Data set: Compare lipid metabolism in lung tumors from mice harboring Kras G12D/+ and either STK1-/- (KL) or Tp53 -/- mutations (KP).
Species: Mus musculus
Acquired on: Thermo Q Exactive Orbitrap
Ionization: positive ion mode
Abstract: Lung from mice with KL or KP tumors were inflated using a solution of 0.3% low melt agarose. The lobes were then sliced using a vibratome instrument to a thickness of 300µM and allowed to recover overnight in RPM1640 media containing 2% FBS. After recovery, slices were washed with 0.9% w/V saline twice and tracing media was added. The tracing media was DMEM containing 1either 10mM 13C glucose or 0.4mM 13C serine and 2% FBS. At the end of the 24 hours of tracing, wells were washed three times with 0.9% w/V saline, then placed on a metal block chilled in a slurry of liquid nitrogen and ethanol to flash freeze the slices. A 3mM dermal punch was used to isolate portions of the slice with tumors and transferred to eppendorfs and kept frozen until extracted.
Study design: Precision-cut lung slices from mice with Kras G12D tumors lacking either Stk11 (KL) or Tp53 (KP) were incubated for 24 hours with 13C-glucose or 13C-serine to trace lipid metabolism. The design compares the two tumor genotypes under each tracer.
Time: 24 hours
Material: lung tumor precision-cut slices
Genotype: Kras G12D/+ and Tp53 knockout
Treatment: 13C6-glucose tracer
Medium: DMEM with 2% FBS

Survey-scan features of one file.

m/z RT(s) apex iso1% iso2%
556.441 356 4.2e6 31 6
377.196 356 3.3e6 16 4
297.240 356 2.4e6 11 -
704.515 356 2.1e6 42 9
636.398 356 1.2e6 30 -
341.305 356 9.8e5 - -
512.415 356 6.9e6 28 5
355.214 356 6.4e6 17 4
292.284 356 4.3e6 15 -
372.241 356 1.8e6 16 6
399.178 356 1.5e6 17 4
592.372 357 1.6e6 29 5
416.267 357 8.1e6 19 4
421.223 357 6.0e6 18 4
548.346 357 2.6e6 26 5
407.336 357 1.6e6 23 -
399.241 357 1.5e6 20 -
473.344 357 1.4e6 22 -
321.263 357 1.1e6 20 -
440.358 357 9.9e5 - -
504.320 358 8.1e6 24 4
363.310 358 7.5e6 21 3
660.489 358 3.4e6 35 7
429.318 358 2.5e6 23 -
341.266 358 1.4e6 17 -
443.204 358 1.3e6 21 -
443.267 358 8.9e5 21 -
524.297 358 8.3e5 21 -
542.308 358 3.3e6 22 5
465.249 358 3.2e6 22 4
385.292 358 1.5e6 20 -
480.271 358 9.4e5 21 -
509.335 359 2.8e6 26 5
616.463 360 4.3e6 32 6
343.154 360 9.0e5 17 -
437.373 361 2.4e6 31 3
277.237 361 1.6e6 18 -
396.332 361 7.9e5 - -
274.274 362 3.6e6 16 -
269.247 362 1.7e6 17 -
335.165 362 1.0e6 17 -
357.147 362 9.6e5 20 -
572.437 363 4.3e6 29 5
288.253 363 2.0e6 16 -
414.321 363 1.4e6 25 -
638.402 363 3.0e6 34 8
370.295 363 1.1e6 - -
466.293 363 9.2e5 25 -
299.258 366 1.1e6 - -
528.410 366 4.4e6 29 5
396.311 367 1.4e6 24 -
564.319 369 1.4e6 24 5
586.301 369 1.1e6 25 -
484.384 369 4.1e6 26 6
546.308 369 3.8e6 27 5
596.355 369 8.3e5 33 -
511.280 370 8.8e5 22 -
489.298 371 4.7e6 23 3
355.224 371 1.7e6 17 -
417.336 372 2.3e6 27 4
421.232 372 1.2e6 23 -
440.358 373 3.6e6 21 3
655.381 373 2.5e6 32 8
289.154 373 2.0e6 12 -
483.368 373 2.0e6 26 6
533.336 373 9.9e5 29 -
361.222 374 5.2e6 19 2
337.273 374 1.5e6 20 -
383.204 374 1.3e6 20 -
259.154 374 1.3e6 16 -
677.363 374 1.2e6 31 10
335.125 374 1.0e6 18 -
313.143 375 2.1e6 21 -
603.292 376 3.2e6 30 7
458.292 376 3.1e6 21 -
627.292 376 2.6e6 31 7
476.303 376 2.6e6 19 -
579.292 376 1.8e6 29 7
304.289 376 1.7e6 18 -
440.282 376 1.6e6 25 -
361.273 376 1.4e6 24 -
498.284 376 1.4e6 24 -
666.397 376 1.1e6 30 -
643.285 376 9.5e5 30 -
597.303 376 9.3e5 26 -
606.302 376 8.8e5 28 -
621.303 376 1.6e6 30 6
645.303 376 1.2e6 37 10
667.285 376 9.1e5 37 -
385.273 377 1.0e6 30 -
718.530 377 8.2e5 42 -
379.305 377 8.0e5 23 -
396.332 377 2.8e6 24 -
492.308 377 2.3e6 23 6
440.337 377 1.3e6 24 -
522.282 377 9.5e5 25 -
298.347 378 6.0e6 20 2
546.282 378 2.4e6 26 5
570.282 378 1.6e6 31 8
478.341 378 1.3e6 - -
